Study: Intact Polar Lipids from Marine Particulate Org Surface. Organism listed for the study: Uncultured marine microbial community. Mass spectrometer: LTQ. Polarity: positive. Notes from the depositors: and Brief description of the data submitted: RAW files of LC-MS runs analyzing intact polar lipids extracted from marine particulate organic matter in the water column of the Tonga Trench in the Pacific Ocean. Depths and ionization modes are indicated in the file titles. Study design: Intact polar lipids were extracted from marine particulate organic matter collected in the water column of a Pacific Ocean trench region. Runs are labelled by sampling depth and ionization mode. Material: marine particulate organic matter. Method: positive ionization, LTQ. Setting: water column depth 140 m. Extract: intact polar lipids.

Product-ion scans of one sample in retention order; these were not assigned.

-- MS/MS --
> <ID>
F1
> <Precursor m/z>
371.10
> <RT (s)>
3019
#mz	int %
328.9404	100
311.0131	18
194.9150	18
352.9820	12
133.0564	12
177.1187	10
283.1279	6
268.9788	5
294.9412	5
327.1326	4
220.9600	2
237.1429	2
287.0120	2
252.9256	2

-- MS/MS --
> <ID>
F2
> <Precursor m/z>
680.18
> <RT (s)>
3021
#mz	int %
669.7832	100
663.4637	83
670.4257	40
626.9339	27
606.8408	20
662.7006	16
661.4238	13
607.8923	11
352.7054	11
623.0788	11
625.7955	9
291.0980	8
317.2645	7
330.7367	7

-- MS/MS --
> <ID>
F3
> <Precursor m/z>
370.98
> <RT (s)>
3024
#mz	int %
328.9718	100
195.0121	19
310.9805	18
352.9601	12
295.0192	6
268.9673	5
237.0076	4
177.0809	3
132.9890	3
252.8443	2
116.8609	2
287.0077	2
283.1454	2
327.2542	1

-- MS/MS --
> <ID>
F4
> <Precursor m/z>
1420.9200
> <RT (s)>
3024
#mz	int %
1319.0220	100
1353.7119	59
1394.0063	58
1391.5739	54
1289.8564	50
1403.6622	44
1389.3114	44
1401.3920	38
1371.9550	36
1189.8103	36
1190.7794	32
1369.6772	32
1311.6768	29
1089.7662	29

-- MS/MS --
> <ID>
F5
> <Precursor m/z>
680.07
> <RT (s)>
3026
#mz	int %
669.9316	100
663.5092	28
626.9538	23
606.9655	16
662.8608	13
352.8297	10
661.6359	10
625.8779	10
670.9789	8
291.2302	8
660.7803	7
330.7031	7
567.1135	7
648.0257	6

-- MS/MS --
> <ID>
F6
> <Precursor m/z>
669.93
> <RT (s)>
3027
#mz	int %
606.9609	100
647.8607	32
291.2348	32
371.3710	26
625.6481	25
637.8125	24
243.2635	24
312.2606	22
220.9734	19
475.7529	17
652.2779	16
591.5576	13
309.2709	13
436.8046	13

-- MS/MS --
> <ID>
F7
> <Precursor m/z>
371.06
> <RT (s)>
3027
#mz	int %
328.9372	100
194.9741	41
310.9521	30
352.9923	25
295.0141	12
268.8798	7
329.9485	5
116.8995	4
286.9734	3
235.0414	3
203.0258	3
252.8085	3
354.0088	3
237.0354	3

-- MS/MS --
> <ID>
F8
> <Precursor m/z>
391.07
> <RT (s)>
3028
#mz	int %
148.9304	100
278.9902	38
167.0184	24
372.0336	16
112.9981	7
373.1023	1
259.2149	1

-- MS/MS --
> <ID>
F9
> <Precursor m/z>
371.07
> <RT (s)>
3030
#mz	int %
329.0093	100
195.0119	35
311.0067	24
353.0099	18
294.9986	8
268.9796	6
252.8456	3
116.9683	3
237.0014	3
160.9628	2
287.0157	2
203.0717	2

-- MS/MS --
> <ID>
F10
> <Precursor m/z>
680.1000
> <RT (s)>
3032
#mz	int %
669.9888	100
663.4701	95
627.0423	51
662.8399	31
607.1458	20
626.1807	12
661.4570	9
647.9496	9
396.8067	9
487.0178	8
291.2282	8
374.6734	7
660.7142	6
644.7274	6

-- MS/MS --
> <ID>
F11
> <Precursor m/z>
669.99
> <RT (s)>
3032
#mz	int %
606.7407	100
316.9654	95
647.9628	92
458.1864	75
584.9559	75
502.4117	70
625.8793	69
292.0880	66
330.7372	65
636.7320	57
282.2066	55
250.7701	51
492.8633	50
335.1711	47

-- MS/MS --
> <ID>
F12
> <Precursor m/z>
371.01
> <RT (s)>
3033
#mz	int %
329.0236	100
194.9825	37
310.9436	26
352.9693	26
294.9411	11
268.8662	8
116.8861	3
252.8386	3
235.0591	3
329.9688	3
286.9971	2
314.1459	2
203.0212	2
237.1207	2

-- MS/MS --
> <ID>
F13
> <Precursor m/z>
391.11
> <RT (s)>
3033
#mz	int %
148.9692	100
278.9729	36
167.0052	25
371.9926	17
112.9940	7
373.0464	2
259.3232	1

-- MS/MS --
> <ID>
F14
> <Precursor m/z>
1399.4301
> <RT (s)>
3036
#mz	int %
1362.6064	100
1349.1770	62
1360.6665	51
1340.4584	34
1326.1655	29
1280.7151	25
1333.4932	25
1378.7072	25
1368.2534	22
1374.7242	19
1380.0157	18
1347.7280	15
1380.9427	14
1364.3999	12

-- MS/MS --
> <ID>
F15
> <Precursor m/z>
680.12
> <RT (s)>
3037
#mz	int %
663.4685	100
669.9719	85
626.8914	41
662.8042	18
661.5936	13
606.9736	12
644.8022	8
221.1154	7
486.9020	7
623.3088	6
660.5430	6
396.9276	6
374.7623	5
352.7863	5

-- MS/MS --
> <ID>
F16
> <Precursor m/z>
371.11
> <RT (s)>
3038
#mz	int %
328.9242	100
194.9938	37
310.9372	27
353.0287	25
295.0466	12
268.8500	9
235.0065	3
116.8918	3
237.1067	3
202.9476	2
286.9172	2
314.1128	2
252.9674	2
330.0479	2

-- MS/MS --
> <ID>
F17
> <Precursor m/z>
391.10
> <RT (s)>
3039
#mz	int %
148.9404	100
278.9792	38
166.9184	29
371.9667	14
113.0070	7
373.0242	1

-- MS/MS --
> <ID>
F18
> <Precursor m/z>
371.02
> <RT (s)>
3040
#mz	int %
329.0056	100
194.9101	22
310.9727	20
353.0269	11
132.9757	8
177.0861	6
294.9876	6
268.9463	4
283.2478	3
237.0922	2
116.9315	2
327.1353	2
265.0178	1
286.9282	1

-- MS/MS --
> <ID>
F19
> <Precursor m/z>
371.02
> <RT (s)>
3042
#mz	int %
328.9361	100
195.0966	30
311.0402	22
353.0987	21
294.9612	11
268.9680	5
116.9389	4
203.0347	3
237.0396	3
252.8949	2
286.9677	1
160.9590	1

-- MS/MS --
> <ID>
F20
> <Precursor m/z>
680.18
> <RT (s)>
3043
#mz	int %
663.3220	100
669.8158	55
627.0834	28
670.4720	20
606.9531	9
661.4500	8
486.7425	5
644.9183	5
352.9204	4
317.2521	4
626.4168	4
567.0894	3
291.2239	3
648.4481	3

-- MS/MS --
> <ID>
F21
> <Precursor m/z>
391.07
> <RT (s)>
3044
#mz	int %
148.9403	100
278.9784	37
166.9255	28
371.9891	16
113.0038	7
373.1352	1

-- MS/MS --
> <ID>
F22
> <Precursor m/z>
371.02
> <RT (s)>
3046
#mz	int %
328.9887	100
195.0237	19
310.9604	19
353.0314	12
294.8702	6
268.8328	3
237.1135	3
177.0637	2
116.8783	2
133.0004	2
286.9563	2
203.0544	1
283.2294	1
252.8265	1

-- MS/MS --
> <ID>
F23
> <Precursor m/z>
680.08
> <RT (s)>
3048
#mz	int %
669.9141	100
663.4808	41
606.9866	22
627.0691	16
291.2781	11
661.2301	10
662.0844	10
352.6989	8
330.6826	8
397.0305	7
626.2911	7
662.8798	6
317.2535	6
229.7560	5

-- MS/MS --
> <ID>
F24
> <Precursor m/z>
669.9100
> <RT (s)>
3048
#mz	int %
606.7740	100
352.8147	94
546.2664	85
633.2224	74
510.9946	65
378.7162	59
221.1129	56
396.8914	56
555.0403	51
648.4854	45
291.2224	42
251.3101	41
335.2651	41
308.7416	40

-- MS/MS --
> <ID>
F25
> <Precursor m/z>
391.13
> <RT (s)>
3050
#mz	int %
148.9319	100
279.0520	40
166.9554	27
372.0123	14
112.9372	7
259.7332	2
373.0833	1

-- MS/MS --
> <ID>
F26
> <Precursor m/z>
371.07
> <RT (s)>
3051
#mz	int %
177.0851	100
327.2908	51
329.0249	41
132.9847	40
221.0731	39
265.0247	31
283.2346	24
352.7334	14
334.9463	14
194.9296	8
246.0359	6
343.1039	5
308.9666	5
266.9461	5

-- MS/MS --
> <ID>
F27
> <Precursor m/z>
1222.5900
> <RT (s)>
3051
#mz	int %
1202.8333	100
1196.2190	62
1203.6370	43
1199.3911	38
1089.9709	34
1200.2839	28
1118.4929	24
1139.4292	21
1197.3583	19
1193.3159	18
1189.5148	17
1107.4702	17
1177.6183	16
1083.5566	16

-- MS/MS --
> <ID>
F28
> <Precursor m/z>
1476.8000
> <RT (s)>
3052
#mz	int %
1444.7045	100
1449.4501	67
1453.2072	57
1426.4513	57
1442.4642	52
1412.4788	35
1390.4811	28
1445.8715	27
1428.1478	26
1433.9207	26
1383.4089	24
1427.0620	22
1439.9083	21
1368.7942	20

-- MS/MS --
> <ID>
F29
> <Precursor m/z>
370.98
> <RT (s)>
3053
#mz	int %
328.9083	100
195.0181	33
310.9986	25
353.0573	20
295.0315	9
268.9633	6
237.1630	3
160.8582	2
116.9177	2
286.9572	2
252.7565	2
203.1124	1
313.1852	1

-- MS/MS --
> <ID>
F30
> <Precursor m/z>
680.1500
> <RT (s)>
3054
#mz	int %
663.2792	100
669.8041	35
626.9196	28
670.4885	13
486.7910	7
644.7133	6
661.6689	6
352.9254	5
606.6326	5
625.8505	5
607.2620	4
396.8719	3
291.1573	3
660.8494	3

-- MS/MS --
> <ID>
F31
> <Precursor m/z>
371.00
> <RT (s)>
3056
#mz	int %
329.0513	100
194.9661	19
311.0124	17
352.9221	14
177.1084	9
294.9462	7
133.0877	5
327.2785	4
268.9376	3
236.9649	3
287.0110	2
283.2435	2
265.0269	1
313.0031	1

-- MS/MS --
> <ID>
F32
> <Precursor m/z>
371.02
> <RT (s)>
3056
#mz	int %
328.9650	100
194.9618	41
310.9325	26
353.0121	26
294.9726	13
268.9893	9
324.3688	4
116.9736	4
252.9369	3
203.0647	3
329.9526	3
286.9914	3
160.9161	2
354.1168	2

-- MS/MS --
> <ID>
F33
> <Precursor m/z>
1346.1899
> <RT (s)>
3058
#mz	int %
1322.9979	100
1327.3308	52
1311.0552	48
1328.1519	46
1295.8173	46
1312.0896	42
1326.5105	40
1273.3077	30
1316.4025	28
1282.6204	26
1325.1792	24
1289.7859	23
1304.3214	22
664.5135	21

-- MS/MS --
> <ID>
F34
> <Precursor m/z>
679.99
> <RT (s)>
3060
#mz	int %
669.8322	100
663.2299	64
606.9164	31
670.5082	24
627.0190	19
291.1604	16
353.0342	16
660.9579	15
648.0067	15
317.2887	15
661.8578	14
625.9534	12
330.6573	11
607.8062	10

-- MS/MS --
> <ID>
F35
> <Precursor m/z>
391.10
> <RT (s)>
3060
#mz	int %
148.9477	100
278.9974	39
166.9455	28
371.9549	15
113.0142	7
259.8579	3
373.1348	1

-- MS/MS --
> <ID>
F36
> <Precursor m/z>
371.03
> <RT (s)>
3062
#mz	int %
328.9946	100
194.9414	38
352.9667	28
310.9271	26
294.9218	13
268.8757	8
234.9141	4
116.9507	3
252.7928	3
203.1143	3
287.0089	2
237.0831	2
324.3501	2
160.9536	2

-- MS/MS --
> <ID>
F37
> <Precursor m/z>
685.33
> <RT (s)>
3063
#mz	int %
428.9964	100
340.9722	45
430.0389	38
355.0576	21
630.9129	18
341.9929	12
431.0671	12
630.0449	9
629.0227	8
356.0925	7
266.9514	7
343.0043	6
490.9218	6
358.6652	5

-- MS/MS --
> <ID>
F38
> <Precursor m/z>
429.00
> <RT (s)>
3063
#mz	int %
340.9987	100
341.9963	18
358.7216	11
359.7622	3
358.0348	2

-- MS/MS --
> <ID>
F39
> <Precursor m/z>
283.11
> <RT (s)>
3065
#mz	int %
133.0565	100
177.0728	85
89.0538	58
195.1112	26
239.1618	19
265.1677	16
221.0617	8
247.2423	3
264.0573	2
151.0705	2
237.2545	1

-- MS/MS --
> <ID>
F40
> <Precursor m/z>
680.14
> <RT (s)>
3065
#mz	int %
669.8997	100
663.2949	64
626.9819	16
606.9899	14
660.9752	11
291.2544	6
330.6961	6
626.0674	6
647.8344	6
661.9935	6
221.0717	5
670.9561	5
608.2386	4
623.2991	4

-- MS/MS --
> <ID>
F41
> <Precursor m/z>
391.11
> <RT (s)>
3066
#mz	int %
148.9469	100
279.0610	37
166.9461	27
371.9427	17
112.9357	7
373.0239	2

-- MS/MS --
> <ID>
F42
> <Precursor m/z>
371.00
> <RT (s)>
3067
#mz	int %
328.9706	100
195.0426	21
311.0581	19
353.0349	13
294.9676	6
268.9552	5
237.0654	3
133.1241	2
252.9056	2
116.9061	2
203.0937	2
286.9897	1
177.2232	1

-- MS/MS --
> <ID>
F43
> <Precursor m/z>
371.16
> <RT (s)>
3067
#mz	int %
328.9655	100
194.9481	40
310.9637	27
352.9477	25
294.9465	12
268.8786	9
330.0463	5
116.8689	4
234.8970	4
252.8716	3
202.9667	3
237.0172	2
286.9025	2
354.0677	2

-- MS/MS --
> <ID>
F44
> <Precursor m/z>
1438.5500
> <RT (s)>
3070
#mz	int %
1412.8915	100
1389.0142	66
1408.4360	66
1419.8840	47
1356.4229	41
1409.9911	37
1379.5066	33
1407.0759	27
1358.9572	26
1354.3981	22
1361.6799	22
1391.4583	19
1405.7419	19
1411.1027	19

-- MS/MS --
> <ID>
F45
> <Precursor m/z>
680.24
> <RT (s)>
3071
#mz	int %
663.2675	100
626.9505	23
669.9896	12
486.9331	5
644.7626	4
606.7840	3
626.3082	2
661.1682	2
623.0923	2
567.1895	1
607.5773	1

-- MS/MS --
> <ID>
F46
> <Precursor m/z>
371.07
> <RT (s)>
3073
#mz	int %
329.0688	100
194.9836	19
311.0651	18
353.0442	10
295.0490	7
177.1173	7
133.0315	5
237.0452	4
268.8632	3
327.1747	2
203.1497	2
265.2257	2
283.0729	2
220.9941	1

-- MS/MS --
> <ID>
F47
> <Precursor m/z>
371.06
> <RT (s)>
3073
#mz	int %
328.9559	100
194.9741	40
311.0124	26
353.0077	24
294.9414	12
268.9576	8
235.0107	4
330.0289	4
116.9599	3
252.9192	3
237.1102	3
203.0573	3
286.9352	3
314.1439	2

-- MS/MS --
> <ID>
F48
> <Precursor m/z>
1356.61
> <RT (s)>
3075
#mz	int %
1338.5145	100
1330.5569	77
1266.2583	76
1302.8138	68
1323.0107	64
1314.8990	55
1335.3063	43
1279.4438	34
1321.8916	33
1313.5129	26
993.6627	26
1337.2483	25
1327.2830	25
1273.8817	22

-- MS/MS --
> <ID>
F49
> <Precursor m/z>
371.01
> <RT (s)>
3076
#mz	int %
329.0331	100
195.0290	29
310.9438	22
352.9631	19
294.9358	10
268.8694	9
202.9771	3
116.9357	3
286.9990	2
237.0484	2
252.8965	2
160.9845	1

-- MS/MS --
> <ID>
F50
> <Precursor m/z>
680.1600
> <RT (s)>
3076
#mz	int %
663.2850	100
626.9710	37
669.8985	14
486.8526	8
644.8015	5
607.0117	4
662.1146	3
623.1293	2
619.3212	2
661.3038	2
450.8063	2
291.1918	2
644.1893	1
374.7313	1

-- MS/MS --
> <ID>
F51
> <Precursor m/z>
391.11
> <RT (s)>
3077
#mz	int %
148.9466	100
278.9657	36
166.9505	25
371.9901	14
260.7095	11
113.0395	7
259.9250	1
373.0929	1
259.0266	1

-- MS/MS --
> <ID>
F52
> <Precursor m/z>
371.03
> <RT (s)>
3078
#mz	int %
329.0687	100
133.0729	77
177.1253	74
353.2265	34
327.1723	30
311.0361	25
265.1302	24
283.2035	20
195.0830	18
286.8342	15
218.9518	14
239.1896	12
352.3732	11
338.2778	11

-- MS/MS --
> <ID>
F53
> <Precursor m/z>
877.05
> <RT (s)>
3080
#mz	int %
577.6343	100
859.4783	67
858.6217	48
857.6454	45
603.4301	39
576.3622	27
682.8481	26
860.5532	25
863.5320	24
578.4857	23
853.6342	22
604.4631	21
830.9771	20
830.0615	19

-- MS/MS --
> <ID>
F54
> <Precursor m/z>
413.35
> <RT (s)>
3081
#mz	int %
301.0955	100
216.9299	43
217.9851	28
188.9135	12
395.0622	8
302.1970	8
170.9760	8
219.0919	6
394.0632	5
371.0781	3
311.1781	2
353.0772	2
194.9585	1
393.1597	1

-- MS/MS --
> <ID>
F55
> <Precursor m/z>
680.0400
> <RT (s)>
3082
#mz	int %
669.8426	100
663.3176	50
670.5358	27
606.9553	24
661.4026	21
647.9406	15
662.2850	15
626.9726	15
291.1967	15
660.4974	12
295.6907	9
487.0001	9
623.1789	8
607.8620	7

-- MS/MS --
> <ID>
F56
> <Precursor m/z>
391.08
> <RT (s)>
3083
#mz	int %
148.9591	100
279.0585	39
167.0046	27
372.0578	16
260.8018	9
113.0086	7
260.0616	3
372.9792	1
259.3130	1

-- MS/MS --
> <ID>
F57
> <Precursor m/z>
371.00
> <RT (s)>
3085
#mz	int %
329.0217	100
194.9794	24
177.0245	17
353.1613	16
310.9771	15
133.0093	12
283.1487	11
327.2162	8
294.9693	6
221.0495	5
268.9637	5
202.9803	4
265.1334	2
116.9892	2

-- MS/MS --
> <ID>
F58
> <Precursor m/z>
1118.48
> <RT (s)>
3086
#mz	int %
1073.6428	100
1099.3552	84
1091.6528	72
1100.4753	58
685.5110	51
1104.0669	38
1101.4645	37
1082.8748	37
1107.8163	35
1027.6641	29
1080.2299	26
1072.2769	25
1098.1005	25
1091.0365	24

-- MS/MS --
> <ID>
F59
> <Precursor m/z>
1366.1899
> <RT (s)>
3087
#mz	int %
1308.4384	100
1283.7008	80
1322.3397	70
1304.6146	64
1243.5367	61
1328.7666	59
1289.9154	57
1348.7360	56
1347.5713	52
1321.0300	34
1318.2802	34
1293.8525	34
1307.1741	29
1309.3467	28

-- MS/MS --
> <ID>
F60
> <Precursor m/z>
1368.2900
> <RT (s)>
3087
#mz	int %
1341.5887	100
1285.8073	99
1347.0173	71
1349.2473	56
1314.8564	53
1265.4668	46
1323.3550	45
1303.8627	29
1261.0996	28
1289.7091	27
1320.9841	25
1338.7910	25
1343.9211	23
1351.9319	23

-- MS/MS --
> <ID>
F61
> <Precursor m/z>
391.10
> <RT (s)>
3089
#mz	int %
148.9469	100
278.9935	40
166.9955	28
372.0370	16
260.7792	10
112.9562	7
260.1412	4
373.2218	1

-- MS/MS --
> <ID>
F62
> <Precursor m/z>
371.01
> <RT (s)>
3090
#mz	int %
133.0294	100
328.9508	65
177.0564	57
221.1486	29
265.1851	24
283.1377	22
327.3403	15
286.9885	14
270.8818	14
351.0218	13
317.0562	11
353.1275	11
238.9320	10
311.1267	10

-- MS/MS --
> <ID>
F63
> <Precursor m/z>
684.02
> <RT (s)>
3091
#mz	int %
429.0212	100
340.9698	49
628.9286	43
665.2950	24
355.0512	23
626.9267	22
646.7224	12
488.7963	11
666.3927	7
629.9493	7
644.7480	6
266.9719	6
358.7966	4
445.0311	3

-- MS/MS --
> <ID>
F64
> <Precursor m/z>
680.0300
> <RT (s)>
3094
#mz	int %
669.9470	100
663.4279	58
661.5164	44
662.6324	35
606.7599	24
626.9809	18
623.3123	16
567.2800	14
652.3619	11
637.8159	10
618.3229	8
543.9069	8
291.0600	8
317.0963	8

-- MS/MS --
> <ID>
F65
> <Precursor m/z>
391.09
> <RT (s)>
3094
#mz	int %
148.9811	100
278.9751	42
166.9413	29
371.9746	17
260.7338	8
113.0371	7
260.1190	5
373.0883	1

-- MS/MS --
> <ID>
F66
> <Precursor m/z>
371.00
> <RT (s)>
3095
#mz	int %
328.9221	100
195.0460	22
311.0596	19
353.0287	16
132.9937	9
295.0107	7
177.0418	6
237.0912	4
327.2379	4
268.9363	3
283.1381	3
309.1935	2
315.2118	2
252.7486	2

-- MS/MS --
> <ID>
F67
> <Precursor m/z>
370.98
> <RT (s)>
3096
#mz	int %
329.0200	100
194.9719	37
310.9255	26
352.9713	22
294.9722	12
268.9708	8
235.0011	4
116.9446	3
324.3221	3
252.8826	3
237.0728	3
202.9933	2
354.0326	2
330.0576	2

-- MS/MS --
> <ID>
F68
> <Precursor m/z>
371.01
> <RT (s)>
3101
#mz	int %
328.9570	100
194.9991	22
311.0260	16
352.9850	14
295.0236	8
268.8591	4
237.0641	3
116.9526	3
133.0506	3
177.0998	2
286.8950	2
252.7437	2
283.1446	1
160.9692	1

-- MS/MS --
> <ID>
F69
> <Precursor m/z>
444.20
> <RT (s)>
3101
#mz	int %
427.1695	100
426.2881	93
434.7080	61
384.1603	45
425.3321	44
383.0229	34
387.1640	31
399.1653	31
306.9916	27
249.0438	25
398.2210	22
385.2614	19
397.1782	19
374.9298	17

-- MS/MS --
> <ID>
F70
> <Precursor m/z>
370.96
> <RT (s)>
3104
#mz	int %
329.0601	100
195.0147	30
311.0103	22
353.0504	21
294.9243	11
268.9397	5
252.8841	3
116.9179	3
203.1058	3
286.9974	2
237.1151	2
160.9542	1
313.2398	1

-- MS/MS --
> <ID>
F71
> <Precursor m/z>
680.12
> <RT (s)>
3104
#mz	int %
663.3585	100
627.0189	50
669.9594	47
662.6429	18
623.2045	15
486.8999	11
567.1387	9
660.9014	9
607.1025	8
644.5491	6
661.6081	6
544.7180	5
619.1922	5
397.3008	5

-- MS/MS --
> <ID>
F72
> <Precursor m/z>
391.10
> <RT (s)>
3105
#mz	int %
148.9379	100
278.9844	39
166.9364	27
371.9954	15
113.0002	7
120.9337	1

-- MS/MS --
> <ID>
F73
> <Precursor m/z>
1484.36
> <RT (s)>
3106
#mz	int %
1458.8574	100
1408.7831	57
1356.6118	55
1415.7836	54
1456.0928	54
1431.8882	44
1419.1124	40
1347.0940	34
1423.5604	33
1466.4194	31
1453.6526	29
1310.1121	26
1460.3190	26
1440.7975	25

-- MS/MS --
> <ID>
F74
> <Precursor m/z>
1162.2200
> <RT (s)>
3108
#mz	int %
1142.6487	100
1139.3774	72
1144.9392	64
1133.3535	60
1140.0726	59
939.6001	58
1136.5166	58
1143.9023	50
1105.4052	47
1132.4438	42
1123.1565	40
1026.4821	40
1121.0947	39
1096.5865	38

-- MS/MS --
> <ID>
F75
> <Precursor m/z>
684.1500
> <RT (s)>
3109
#mz	int %
428.9677	100
341.0049	49
628.9549	34
355.1053	17
626.9485	16
665.4136	12
488.8829	10
646.6784	9
630.0345	9
430.1335	7
666.4282	7
267.0386	6
644.6507	5
628.2094	5

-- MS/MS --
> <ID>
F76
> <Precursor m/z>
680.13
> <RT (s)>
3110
#mz	int %
663.4590	100
627.0358	43
662.8094	35
670.0759	33
661.4019	18
623.2592	12
486.8603	8
606.6323	7
644.8265	6
660.1359	4
405.1211	4
291.0208	4
650.0281	4
607.6069	3

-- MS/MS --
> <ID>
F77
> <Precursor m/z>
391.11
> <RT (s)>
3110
#mz	int %
148.9620	100
279.0286	37
166.9316	25
371.9818	15
112.9453	6
373.1319	2
259.7883	1

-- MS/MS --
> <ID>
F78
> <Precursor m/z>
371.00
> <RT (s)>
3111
#mz	int %
328.9930	100
310.9578	22
194.9456	19
353.0788	12
294.9653	7
268.9485	4
133.0631	3
177.0856	3
287.0161	2
237.0813	2
116.8841	2
327.0298	1
252.9225	1

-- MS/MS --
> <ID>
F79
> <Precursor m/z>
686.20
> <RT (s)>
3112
#mz	int %
429.9988	100
429.0069	69
431.0466	52
630.9551	44
340.9807	35
341.9779	30
628.9481	21
343.0170	19
355.0717	18
356.0828	11
648.7753	11
490.8605	10
357.1281	10
631.9595	6

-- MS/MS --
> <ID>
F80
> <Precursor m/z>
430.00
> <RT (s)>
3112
#mz	int %
341.0438	100
342.0068	68
343.0051	32
358.7426	12
359.7251	8
360.6999	3
358.0216	2

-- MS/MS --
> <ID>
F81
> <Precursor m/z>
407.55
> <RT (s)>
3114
#mz	int %
195.0283	100
388.9167	85
346.8413	51
360.8461	24
351.2122	22
292.9355	12
295.1309	11
390.1031	10
363.1821	10
348.1513	8
348.9744	7
364.3927	7
339.0104	7
289.2772	6

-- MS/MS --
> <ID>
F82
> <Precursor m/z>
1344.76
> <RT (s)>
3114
#mz	int %
1325.3375	100
663.3818	97
1326.3677	90
1308.7114	77
1327.4835	50
664.3491	42
1322.6470	33
607.4409	32
1304.3403	28
1321.2986	28
551.3282	24
495.3124	24
1319.3300	24
1271.8140	21

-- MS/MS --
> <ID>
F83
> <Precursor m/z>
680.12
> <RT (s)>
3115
#mz	int %
663.3152	100
626.9120	22
669.8900	19
661.1581	15
623.1827	11
662.6005	11
486.8940	6
544.9077	4
661.7825	3
644.6981	3
567.1188	3
634.1230	3
632.6514	3
375.2280	3

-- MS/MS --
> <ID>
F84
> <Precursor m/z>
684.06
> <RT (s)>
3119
#mz	int %
428.9888	100
341.0421	46
628.9457	34
626.9149	20
355.0092	19
665.4210	12
488.8707	11
666.3635	9
630.0317	8
430.0795	7
646.7901	6
267.0330	6
628.1545	5
664.8148	5

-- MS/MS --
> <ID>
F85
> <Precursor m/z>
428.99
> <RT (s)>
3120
#mz	int %
340.9984	100
358.6668	12
341.9906	11

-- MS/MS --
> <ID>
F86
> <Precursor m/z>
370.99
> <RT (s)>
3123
#mz	int %
329.0036	100
194.9823	27
310.9911	23
352.9619	14
268.9167	7
295.0255	6
116.8860	4
286.9594	3
237.0839	3
203.0312	3
252.9500	3

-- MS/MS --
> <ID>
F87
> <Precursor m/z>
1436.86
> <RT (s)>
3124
#mz	int %
1367.4441	100
1350.8899	17
1415.2688	17
1416.6321	16
1410.2310	15
1369.1575	14
1383.3716	10
1260.6251	9
1412.5546	9
1417.8707	7
1399.3463	7
1407.1000	6
1394.9869	5
1366.8416	5

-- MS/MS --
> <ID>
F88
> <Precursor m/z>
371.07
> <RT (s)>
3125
#mz	int %
328.9409	100
194.9712	38
353.0023	26
311.0155	26
294.9537	13
268.9113	9
330.0341	5
116.8812	4
234.9781	4
202.9950	3
252.8373	3
353.9782	3
237.0895	2
286.9284	2

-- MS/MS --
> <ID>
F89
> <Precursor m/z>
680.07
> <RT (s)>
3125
#mz	int %
663.2996	100
626.9782	39
661.4507	13
670.1212	12
486.8832	8
623.3409	8
644.6826	7
660.6703	6
567.3235	6
662.3307	5
619.1754	4
606.8061	4
413.2749	3
485.6592	3

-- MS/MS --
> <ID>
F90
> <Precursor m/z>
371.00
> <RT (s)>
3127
#mz	int %
328.9525	100
195.0292	22
311.0269	20
353.0132	13
294.9883	8
133.0390	5
268.9114	4
177.1318	4
237.1112	2
203.0941	2
116.9744	2
283.1704	2
327.1736	1
252.8979	1

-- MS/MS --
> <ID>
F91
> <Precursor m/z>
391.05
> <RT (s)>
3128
#mz	int %
148.9210	100
279.0042	36
167.0012	24
371.9721	16
112.9980	7
373.0765	2
